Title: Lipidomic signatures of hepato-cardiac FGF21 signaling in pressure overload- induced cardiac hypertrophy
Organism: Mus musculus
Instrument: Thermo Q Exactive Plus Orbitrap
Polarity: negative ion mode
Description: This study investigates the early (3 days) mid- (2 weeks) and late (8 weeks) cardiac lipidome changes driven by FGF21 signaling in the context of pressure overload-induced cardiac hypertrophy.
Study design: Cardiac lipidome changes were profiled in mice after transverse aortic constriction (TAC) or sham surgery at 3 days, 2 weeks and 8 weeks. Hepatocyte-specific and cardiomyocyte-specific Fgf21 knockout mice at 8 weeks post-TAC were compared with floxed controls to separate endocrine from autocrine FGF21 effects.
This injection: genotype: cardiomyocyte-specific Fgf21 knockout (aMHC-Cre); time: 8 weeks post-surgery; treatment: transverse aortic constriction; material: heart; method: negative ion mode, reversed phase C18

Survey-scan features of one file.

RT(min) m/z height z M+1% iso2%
16.26 194.0814 6.2e4 - - -
16.28 242.1761 6.1e4 - - -
16.29 427.0214 6.7e4 - - -
16.30 212.9971 7.1e4 - - -
16.31 275.1405 7.4e4 - - -
16.32 173.8813 2.5e5 - - -
16.32 209.9483 2.0e5 - - -
16.32 199.8482 1.5e5 - - -
16.32 224.8264 8.9e4 - - -
16.32 633.0376 7.8e4 - - -
16.32 519.0269 7.5e4 - - -
16.32 477.0380 7.2e4 - - -
16.32 212.9102 6.3e4 - - -
16.32 193.8147 6.2e4 - - -
16.35 163.8391 2.8e5 - - -
16.35 165.8362 2.7e5 - - -
16.35 243.9529 1.9e5 - - -
16.35 153.8673 1.4e5 - - -
16.35 218.8751 1.4e5 - - -
16.35 189.8604 1.2e5 - - -
16.35 225.9261 1.1e5 - - -
16.35 159.0844 9.3e4 - - -
16.35 220.8725 8.7e4 - - -
16.35 233.8694 8.7e4 - - -
16.35 234.8196 8.4e4 - - -
16.35 167.8334 8.4e4 - - -
16.35 194.8526 7.8e4 - - -
16.35 236.8686 7.8e4 - - -
16.35 185.9102 7.2e4 - - -
16.35 335.0141 6.7e4 - - -
16.35 224.8707 6.1e4 - - -
16.36 155.8644 1.2e5 - - -
16.36 279.0064 7.8e4 - - -
16.36 615.0465 7.2e4 - - -
16.36 247.8988 6.9e4 - - -
16.36 539.0350 6.2e4 - - -
16.36 461.0069 6.1e4 - - -
16.36 525.0559 6.0e4 - - -
16.37 176.8584 4.0e5 - - -
16.37 279.1716 1.8e5 - - -
16.37 218.1293 1.2e5 - - -
16.37 174.8279 9.9e4 - - -
16.37 263.7724 6.6e4 - - -
16.37 222.8736 6.2e4 - - -
16.40 221.1290 2.6e5 1 14 -
16.40 543.0467 8.3e4 - - -
16.40 207.1132 8.0e4 - - -
16.41 298.9963 6.2e4 - - -
16.41 221.0926 6.1e4 - - -
16.44 158.8918 2.6e5 - - -
16.44 582.5303 7.2e4 - - -
16.46 729.6162 3.9e5 1 54 -
16.46 701.5851 7.7e4 - - -
16.46 1027.8678 6.4e4 1 74 -
16.48 233.9303 1.3e5 - - -
16.49 843.5936 6.5e4 - - -
16.49 230.9881 6.0e4 - - -
16.50 387.0268 1.2e5 - - -
16.53 234.9292 1.2e5 - - -
16.53 164.8879 1.1e5 - - -
16.53 232.9296 6.1e4 - - -
16.54 206.9417 2.9e5 - - -
16.54 161.8883 6.6e4 - - -
16.54 245.0041 6.5e4 - - -
16.55 403.0215 8.7e4 - - -
16.55 764.6085 6.1e4 - - -
16.56 332.8558 6.6e4 - - -
16.56 397.0114 6.1e4 - - -
16.58 236.9299 1.6e5 - - -
16.58 467.0340 6.2e4 - - -
16.59 230.9879 7.0e4 - - -
16.59 174.8869 6.6e4 - - -
16.61 158.8919 3.0e5 - - -
16.61 218.8774 1.1e5 - - -
16.61 609.0386 7.4e4 - - -
16.61 164.9957 6.1e4 - - -
16.62 291.0075 1.3e5 - - -
16.62 333.0185 9.5e4 - - -
16.62 172.8886 9.5e4 - - -
16.62 353.0247 9.1e4 - - -
16.62 300.9920 8.5e4 - - -
16.62 611.0344 7.4e4 - - -
16.62 483.0089 7.3e4 - - -
16.62 271.0212 6.2e4 - - -
16.62 274.9960 6.0e4 - - -
16.63 405.0172 1.1e5 - - -
16.63 226.9944 1.1e5 - - -
16.63 212.9973 7.4e4 - - -
16.63 174.8278 7.3e4 - - -
16.63 391.0023 7.3e4 - - -
16.63 513.0364 7.0e4 - - -
16.63 421.0123 6.6e4 - - -
16.63 569.0242 6.3e4 - - -
16.63 653.0448 6.2e4 - - -
16.63 641.0451 6.0e4 - - -
16.64 163.8391 1.3e5 - - -
16.64 399.0104 7.6e4 - - -
16.64 513.0192 6.8e4 - - -
16.64 237.1242 6.0e4 - - -
16.65 609.5580 1.3e5 1 52 -
